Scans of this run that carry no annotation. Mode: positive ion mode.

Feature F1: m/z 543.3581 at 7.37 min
487.290 999
104.109 492
488.291 85
146.984 63
506.368 42
341.312 31
543.359 28

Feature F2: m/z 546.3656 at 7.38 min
487.294 999
104.109 395
146.985 264
488.299 248
341.313 221
546.368 76
489.300 50
342.317 49
184.077 48
443.266 33
105.113 25
86.099 25
176.997 24

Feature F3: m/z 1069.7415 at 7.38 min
546.366 999
104.109 419
547.366 252
1069.745 176
524.385 83
487.292 82
548.378 44
538.398 42
546.275 39
184.073 37
488.304 33
105.114 29
550.410 25
525.373 21
627.468 21

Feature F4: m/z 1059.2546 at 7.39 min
524.387 999
1047.767 417
525.391 346
1048.769 297
546.368 258
1049.768 113
104.108 92
547.367 81
526.409 41
538.411 27
468.363 25
627.496 25
525.302 22
1050.749 22
1050.708 21
548.393 20

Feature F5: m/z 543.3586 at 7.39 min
487.293 999
104.110 445
146.986 62
488.298 59
341.315 52
506.366 27
543.361 21

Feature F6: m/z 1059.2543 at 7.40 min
524.385 999
1047.766 682
546.377 397
525.382 266
1048.765 265
104.110 125
547.362 103
1049.802 81
1048.699 70
527.396 56
526.385 55
1030.824 49
177.100 48

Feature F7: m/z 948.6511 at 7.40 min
524.384 999
525.387 284
184.078 113
104.109 78
526.391 52
546.363 33
506.372 28

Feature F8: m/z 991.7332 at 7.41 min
524.385 999
525.390 279
184.078 126
526.387 90
104.110 83
546.371 29
506.373 25
524.286 23

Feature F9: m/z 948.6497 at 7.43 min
524.384 999
525.383 247
184.075 166
104.111 127
526.384 68
546.364 31
506.373 25
525.321 22

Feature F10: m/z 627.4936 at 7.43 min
325.242 999
326.244 243
323.256 226
417.338 90
324.267 79
123.045 60
145.108 60
624.057 57
293.134 48
143.118 43
210.974 42

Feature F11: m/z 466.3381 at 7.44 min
294.321 999
295.324 261
312.331 231
155.016 97
85.030 68
98.986 67
184.075 52
84.083 45
313.325 40
296.333 37
448.322 36
104.111 35
466.340 25
98.095 25
392.290 25
79.059 23
144.103 23
95.085 23
97.102 21

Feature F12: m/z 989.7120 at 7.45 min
524.385 999
525.391 311
184.076 273
104.110 180
546.359 120
522.365 69
526.361 60
86.096 55
466.334 52
482.333 44
547.362 41
228.146 40
570.277 38

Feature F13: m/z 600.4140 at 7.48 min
184.077 999
104.109 248
313.160 171
582.430 59
185.074 56
86.098 55
166.069 52
125.004 44
262.173 40
341.282 39
160.061 38
598.359 36
83.079 36
326.257 36
419.297 36
296.209 34
105.099 34
157.019 32

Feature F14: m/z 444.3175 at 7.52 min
136.078 999
165.057 540
182.082 178
147.046 132
123.046 123
137.080 87
119.050 84
95.088 57
91.054 54
166.059 45
93.072 31
313.277 27
118.072 20

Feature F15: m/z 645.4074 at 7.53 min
469.373 999
470.377 310
199.023 147
645.410 112
165.093 78
166.096 51
471.386 49
187.078 43
181.009 33
319.234 31
167.102 22
321.243 22

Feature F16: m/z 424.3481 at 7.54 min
85.030 999
424.347 348
144.102 270
113.002 147
147.122 85
81.071 81
109.102 68
163.148 67
91.055 58
133.103 58
161.132 55
145.111 53
155.013 53
175.151 50
135.118 48
313.278 48
149.132 47
163.015 46
79.055 45
263.233 43
86.034 43
93.071 42

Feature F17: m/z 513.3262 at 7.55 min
341.310 999
342.310 269
155.010 211
98.983 150
173.020 121
319.249 95
109.104 85
343.288 83
311.191 76
149.000 67
85.097 65
110.110 62
462.279 62
95.090 61
511.284 59
355.263 58
247.060 56
81.070 54
137.135 53
207.061 52
249.063 52
99.058 49

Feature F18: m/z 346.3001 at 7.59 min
95.088 999
135.117 948
121.104 777
109.103 713
93.071 422
97.103 413
237.226 381
107.087 379
149.133 364
311.194 337
219.214 257
293.184 256
81.071 251
163.149 232
137.135 209
97.065 209
91.054 185
238.229 185
108.091 177
111.118 164
96.092 161
329.195 149

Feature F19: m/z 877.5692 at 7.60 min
183.044 999
313.278 762
421.276 343
314.282 153
201.055 90
422.278 87
184.049 64
155.012 54
315.281 37
127.017 22
385.252 21

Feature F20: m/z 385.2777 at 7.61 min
91.056 999
105.073 739
117.072 450
93.071 434
129.070 423
107.087 382
119.088 368
144.098 331
131.089 307
133.103 228
143.088 227
145.101 140
109.103 132
79.055 124
130.078 124
159.120 124
169.105 122
106.074 112
132.092 111
128.063 110
96.089 109
135.118 106

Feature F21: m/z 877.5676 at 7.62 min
183.043 999
313.277 875
421.275 353
314.279 189
201.054 155
422.277 76
184.046 59
155.013 56
315.283 31
385.253 23

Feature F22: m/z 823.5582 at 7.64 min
425.270 999
385.276 790
386.281 289
426.278 83
387.292 48
184.075 35
93.071 33
131.090 29
173.138 27
155.094 24
145.103 21

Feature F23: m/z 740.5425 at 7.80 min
263.237 999
411.208 662
409.209 377
337.280 345
245.229 332
264.239 269
413.200 243
338.284 163
384.244 152
246.222 144
603.539 139
306.280 135
386.766 127
410.203 126
335.167 125
412.209 118
165.164 115
386.260 105
383.745 102
123.120 100
355.282 96
308.298 81

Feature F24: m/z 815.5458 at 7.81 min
461.267 999
184.073 931
339.292 395
183.044 300
462.271 166
463.270 79
201.055 68
447.283 67
185.077 60
183.013 54
165.093 44
488.253 40
337.285 37
197.131 36
459.808 35
143.084 35
148.997 33
443.247 33
421.280 30
559.311 29
186.077 29
377.257 29

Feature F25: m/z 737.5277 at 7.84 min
378.271 999
379.275 740
377.267 641
263.238 507
409.205 277
380.278 269
245.226 257
411.207 189
335.170 146
337.276 138
184.075 117
410.211 90
122.029 79
384.259 75
413.206 70
412.212 69
408.211 53
163.150 47
381.276 47
382.251 43
121.103 42
264.245 32

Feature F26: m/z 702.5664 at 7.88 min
348.289 999
184.073 387
377.269 381
349.292 231
378.271 75
350.297 23

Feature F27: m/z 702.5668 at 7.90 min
348.287 999
184.073 658
377.270 560
349.288 241
378.266 139
185.079 64
351.249 35
377.206 30
348.206 21

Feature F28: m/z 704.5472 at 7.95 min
184.073 999
377.265 359
350.268 140
185.073 52
365.266 49
86.098 33
366.264 30
351.258 29
125.002 28
347.255 26
378.270 25
403.268 22

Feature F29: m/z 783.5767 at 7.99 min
403.282 999
184.074 720
404.286 255
401.264 51
405.288 45
185.075 31

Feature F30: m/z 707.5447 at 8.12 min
377.267 999
378.270 220
184.073 174
376.282 149
353.267 59
379.275 28
350.277 26
185.076 23

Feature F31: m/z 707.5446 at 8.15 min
377.265 999
378.270 213
353.265 154
184.073 146
379.274 51
354.266 29

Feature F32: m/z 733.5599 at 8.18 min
184.073 999
403.281 376
401.266 285
377.266 269
379.281 150
404.283 119
378.272 88
185.076 79
402.270 65
353.266 55
380.287 39
313.278 27
405.285 23

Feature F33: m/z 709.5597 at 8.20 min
353.266 999
379.282 802
354.270 195
380.286 186
377.267 104
355.273 27
378.269 26
381.288 25

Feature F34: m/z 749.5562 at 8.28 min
393.262 999
379.283 199
394.264 196
377.267 73
380.284 57
184.068 32
395.264 31

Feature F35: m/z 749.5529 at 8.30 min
393.263 999
184.073 759
379.281 417
394.267 285
148.995 85
395.276 71
186.078 66
475.240 66
175.151 65
380.286 62
113.007 58
152.055 56
185.078 56
392.290 55
137.131 51
98.984 51
93.916 49
337.285 49
388.263 49
312.265 46

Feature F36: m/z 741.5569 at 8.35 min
380.284 999
381.287 845
379.281 511
382.291 215
413.216 86
339.284 72
411.220 51
265.257 47
439.324 42
603.530 39
383.295 38
415.217 33
247.236 31
306.278 31
357.298 30
184.076 29
385.261 24
135.115 22

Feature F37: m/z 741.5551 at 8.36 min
380.284 999
381.286 665
379.280 506
382.293 204
265.252 106
413.222 85
339.282 46
184.073 46
603.534 42
306.278 42
415.214 32
439.326 30
308.293 23
385.270 22
599.508 22
307.280 21
357.296 20

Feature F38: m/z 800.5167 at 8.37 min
184.074 999
462.269 370
480.277 232
126.022 227
443.269 189
481.278 148
463.284 142
337.253 137
355.261 105
482.279 92
373.264 86
161.135 85
798.631 72
389.272 70
108.014 63
379.267 61
498.297 60
185.141 58
185.083 55
202.989 55
309.269 54
208.076 48

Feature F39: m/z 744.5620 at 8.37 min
184.074 999
603.531 383
744.569 361
306.276 228
413.217 203
742.555 181
339.283 178
308.299 149
93.072 127
185.075 116
415.231 95
417.220 87
385.272 86
265.261 82
388.285 76
245.036 74
267.261 66
137.078 65
253.137 61
369.179 61
135.120 58
263.128 57

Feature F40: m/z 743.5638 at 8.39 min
184.072 999
603.541 185
263.137 147
741.545 128
97.101 106
120.085 102
404.274 82
389.234 78
389.297 70
353.265 69
116.069 68
461.378 67
308.290 66
95.078 64
109.105 64
602.516 62
87.102 62
379.291 61
306.269 59
135.120 59
300.263 59
413.219 59

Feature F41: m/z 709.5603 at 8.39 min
379.282 999
353.266 451
380.285 206
184.073 180
351.251 98
354.270 90
353.214 56
265.252 54
377.267 34
379.201 31
378.281 29
339.293 28
185.072 26
381.280 23
355.278 23
380.238 22
95.081 22

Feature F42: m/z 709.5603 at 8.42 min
379.280 999
353.269 413
380.280 204
184.071 151
351.251 134
377.266 112
354.265 93
378.264 63
355.280 46
339.289 43
265.257 42
325.129 32
177.110 30
381.289 30
261.071 28
352.251 28
238.180 27
353.318 26
117.053 26
247.235 26
352.128 23

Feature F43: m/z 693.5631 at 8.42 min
337.273 999
379.284 482
338.273 242
380.285 174
377.263 82
378.279 60
171.033 54
184.064 45
173.118 44
339.296 40
409.185 38
225.039 37
335.231 37
183.139 34
213.033 33
477.388 33
378.796 33
381.275 33

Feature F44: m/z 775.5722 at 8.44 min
419.277 999
420.280 251
184.073 163
379.280 112
421.284 36
377.264 28

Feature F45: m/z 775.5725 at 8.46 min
419.277 999
420.281 207
184.074 183
379.284 62
377.264 54
421.285 28

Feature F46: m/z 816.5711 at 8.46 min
419.279 999
184.074 309
420.284 259
421.287 48
185.075 24
126.023 20

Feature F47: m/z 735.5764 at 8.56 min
379.281 999
184.073 931
377.264 546
380.286 225
185.074 131
378.279 111
367.278 99
393.295 90
124.999 67
381.286 45
278.125 29
104.109 26
426.307 24
339.260 24
378.197 23
247.245 22
182.125 22
363.246 21
302.145 20
405.288 20

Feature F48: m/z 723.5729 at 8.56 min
379.282 999
367.282 494
377.265 421
380.288 266
184.073 246
364.284 168
313.276 154
367.236 104
599.515 82
378.267 66
368.276 62
133.084 48
202.131 46
149.134 45
369.289 45
351.180 43
381.287 41
161.130 41
321.236 41
337.294 39
293.288 37

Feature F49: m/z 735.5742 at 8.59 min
184.073 999
379.281 342
377.263 137
185.076 50
380.285 47
378.273 41
392.308 32
381.288 23
379.229 21

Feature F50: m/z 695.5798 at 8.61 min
339.287 999
379.281 835
377.263 334
380.285 152
378.266 115
340.291 95
379.220 42
341.300 39
263.190 36
267.150 34
351.293 32
265.248 31
392.312 31
381.279 31
185.171 30
242.148 30
333.282 29
352.232 29
148.125 28

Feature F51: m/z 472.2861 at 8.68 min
341.303 999
113.001 847
169.027 726
342.312 355
209.020 261
134.978 147
176.994 130
187.037 125
381.301 99
95.088 95
123.117 85
85.093 82
250.261 75
267.278 68
155.010 66
110.108 63
170.041 63
285.270 63
343.302 63
109.069 62
457.272 60
251.232 59

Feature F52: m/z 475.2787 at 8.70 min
475.275 999
341.302 838
134.979 770
209.019 680
342.305 387
381.299 142
251.038 137
307.121 126
176.992 125
120.079 121
95.080 89
123.061 71
123.117 66
195.105 65
457.274 64
103.077 62
121.098 61
161.135 61
170.110 60
443.261 60
111.116 59
208.104 59

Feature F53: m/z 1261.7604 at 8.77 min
366.140 999
204.087 212
367.142 150
368.149 31
186.076 28

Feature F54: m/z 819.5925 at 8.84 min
421.293 999
184.073 505
422.297 324
480.273 91
421.209 85
462.265 79
337.247 72
489.289 58
481.282 57
423.322 53
126.019 48
355.256 40
423.299 40
148.999 37
167.064 33
463.283 32
498.287 32
185.077 31
464.323 28
341.301 25
490.290 25
411.106 24

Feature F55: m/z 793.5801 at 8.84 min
184.073 999
421.291 416
511.276 268
395.279 225
185.074 182
422.289 104
462.273 73
195.003 72
145.085 70
480.277 69
611.510 67
125.000 59
735.497 53
126.015 52
337.246 50
741.468 39
191.118 38
440.321 38
339.284 37
463.261 37
605.548 37
731.497 37

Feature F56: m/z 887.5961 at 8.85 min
489.293 999
627.536 178
341.302 175
490.302 173
148.996 72
283.019 65
511.292 65
628.545 60
183.048 52
184.069 50
512.293 49
629.554 47
491.290 46
449.309 40
480.279 35
202.054 34
93.072 33
489.463 33
489.201 31
493.259 30
758.561 30
206.049 30

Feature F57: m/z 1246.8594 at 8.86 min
780.552 999
781.560 392
184.073 235
784.589 223
782.557 184
341.312 66
366.147 44
783.574 40
721.484 40
783.620 39
782.471 37
785.575 31
263.158 29
342.314 27
366.115 26
781.430 25
780.321 23
176.042 23
783.516 23
407.965 21
367.155 20

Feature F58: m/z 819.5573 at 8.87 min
184.073 999
480.280 671
462.273 435
126.020 276
463.268 201
489.293 164
337.247 141
482.282 135
355.261 126
287.241 123
481.279 121
498.281 111
147.116 107
373.271 105
208.065 102
385.266 96
499.284 90
464.268 83
125.996 80
421.292 80
422.303 77
185.134 71

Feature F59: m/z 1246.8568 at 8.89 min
780.551 999
784.582 370
781.551 308
184.073 196
782.559 168
783.573 109
341.300 78
449.318 63
342.308 56
721.483 54
204.095 49
758.565 49
785.580 47
781.465 45
782.496 44
1193.771 41
780.337 40

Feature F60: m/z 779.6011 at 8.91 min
421.292 999
422.294 220
381.296 168
184.072 116
423.300 33
382.301 29
146.983 24

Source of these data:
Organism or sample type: Mus musculus
Mass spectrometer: maXis
Study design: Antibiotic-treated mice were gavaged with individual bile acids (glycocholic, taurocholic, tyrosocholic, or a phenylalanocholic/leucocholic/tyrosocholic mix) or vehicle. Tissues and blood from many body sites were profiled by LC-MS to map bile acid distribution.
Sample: treatment: gavage of Tyrosocholic acid; extract: methanol-water (7:3); background: antibiotic treated (ampicillin, vancomycin, neomycin, metronidazole); health: healthy; material: jejunum; method: C18 reverse phase, ESI positive, maXis Impact HD
Project: Antibiotic Mice All Tissue
